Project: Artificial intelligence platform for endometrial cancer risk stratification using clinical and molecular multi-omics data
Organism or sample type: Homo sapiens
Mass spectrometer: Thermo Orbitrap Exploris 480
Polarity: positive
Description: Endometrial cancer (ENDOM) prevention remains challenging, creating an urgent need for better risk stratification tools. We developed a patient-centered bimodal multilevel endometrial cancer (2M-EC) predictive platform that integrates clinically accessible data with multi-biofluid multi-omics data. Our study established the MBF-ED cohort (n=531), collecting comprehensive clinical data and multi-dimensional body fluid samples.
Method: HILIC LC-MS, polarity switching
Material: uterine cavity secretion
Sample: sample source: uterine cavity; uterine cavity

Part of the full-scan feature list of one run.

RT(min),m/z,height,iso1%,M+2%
5.78,481.166,7.1e5,22,-
5.81,161.092,1.2e6,9,-
5.81,217.118,1.2e6,-,-
5.81,502.106,7.4e5,23,-
5.82,128.071,4.9e6,-,-
5.82,143.082,4.4e6,8,-
5.82,85.076,4.4e6,7,-
5.82,148.043,3.3e6,-,-
5.82,417.198,2.2e6,19,11
5.82,84.081,2.2e6,-,-
5.82,114.055,9.9e5,-,-
5.82,281.114,9.5e5,-,-
5.82,137.065,5.8e5,-,-
5.82,439.180,5.2e5,-,-
5.82,232.092,5.0e5,-,-
5.83,186.106,5.4e6,-,-
5.83,644.494,3.5e6,34,6
5.83,600.468,3.2e6,36,7
5.83,688.521,3.1e6,43,-
5.83,556.442,3.0e6,27,8
5.83,732.547,2.8e6,43,11
5.83,776.573,2.2e6,44,13
5.83,512.416,2.2e6,30,-
5.83,820.599,1.5e6,51,-
5.83,864.625,1.1e6,40,-
5.83,628.500,8.3e5,46,-
5.83,716.552,8.1e5,-,-
5.83,672.526,7.4e5,-,-
5.83,908.651,7.1e5,-,-
5.83,236.149,6.9e5,-,-
5.83,760.579,6.8e5,-,-
5.83,584.473,6.8e5,-,-
5.83,540.447,5.8e5,-,-
5.83,407.337,5.5e5,-,-
5.83,804.605,5.3e5,-,-
5.83,97.076,5.2e5,-,-
5.83,952.678,5.0e5,-,-
5.84,601.319,1.5e6,31,-
5.85,174.087,5.0e6,-,-
5.85,479.151,4.2e6,24,9
5.85,495.125,2.0e6,24,16
5.85,147.022,1.6e6,-,-
5.85,208.118,1.2e6,-,-
5.85,347.124,8.5e5,-,-
5.85,506.271,5.3e5,-,-
5.85,1081.569,4.7e5,-,-
5.87,457.169,2.8e6,24,10
5.87,76.076,1.7e6,-,-
5.87,75.055,5.9e5,-,-
5.87,229.089,5.8e5,-,-
5.87,120.066,5.2e5,-,-
5.88,267.089,4.5e6,12,5
5.88,462.245,6.9e5,-,-
5.88,74.097,4.9e5,-,-
5.89,853.402,7.6e5,67,-
5.89,361.139,6.2e5,-,-
5.89,164.082,4.8e5,-,-
5.90,228.080,5.2e6,-,-
5.90,227.114,4.5e6,12,-
5.90,182.093,3.4e6,8,-
5.90,291.134,2.0e6,16,-
5.90,256.141,1.1e6,-,-
5.90,247.058,9.5e5,-,-
5.90,83.061,8.3e5,-,-
5.90,418.218,5.9e5,26,-
5.90,335.999,4.8e5,-,-
5.90,200.103,4.8e5,-,-
5.91,99.092,3.0e6,-,-
5.91,169.134,1.2e6,10,-
5.91,187.108,9.0e5,-,-
5.91,411.163,7.8e5,-,-
5.91,166.086,7.2e5,-,-
5.91,71.060,6.7e5,-,-
5.91,351.972,6.3e5,-,-
5.91,113.107,6.0e5,-,-
5.92,129.066,2.2e6,6,-
5.92,253.109,2.0e6,32,-
5.92,254.108,1.2e6,36,-
5.92,374.193,6.6e5,-,-
5.92,295.129,6.2e5,-,-
5.92,248.059,5.4e5,-,-
5.93,146.118,1.8e6,7,-
5.93,367.946,6.5e5,-,-
5.93,160.097,6.2e5,-,-
5.93,669.856,5.5e5,57,-
5.94,120.102,3.7e6,-,-
5.94,164.128,6.4e5,-,-
5.94,405.902,5.8e5,-,-
5.96,186.112,2.2e6,9,-
5.96,274.093,6.8e5,-,-
5.96,797.503,6.1e5,-,-
5.96,231.145,5.8e5,-,-
5.99,298.814,6.7e5,-,-
5.99,330.059,5.4e5,-,-
6.00,436.726,7.5e5,-,-
6.01,314.788,4.6e6,-,-
6.01,452.699,3.5e6,4,51
6.01,316.785,1.7e6,-,-
6.01,372.752,1.4e6,-,-
6.01,508.666,1.4e6,-,-
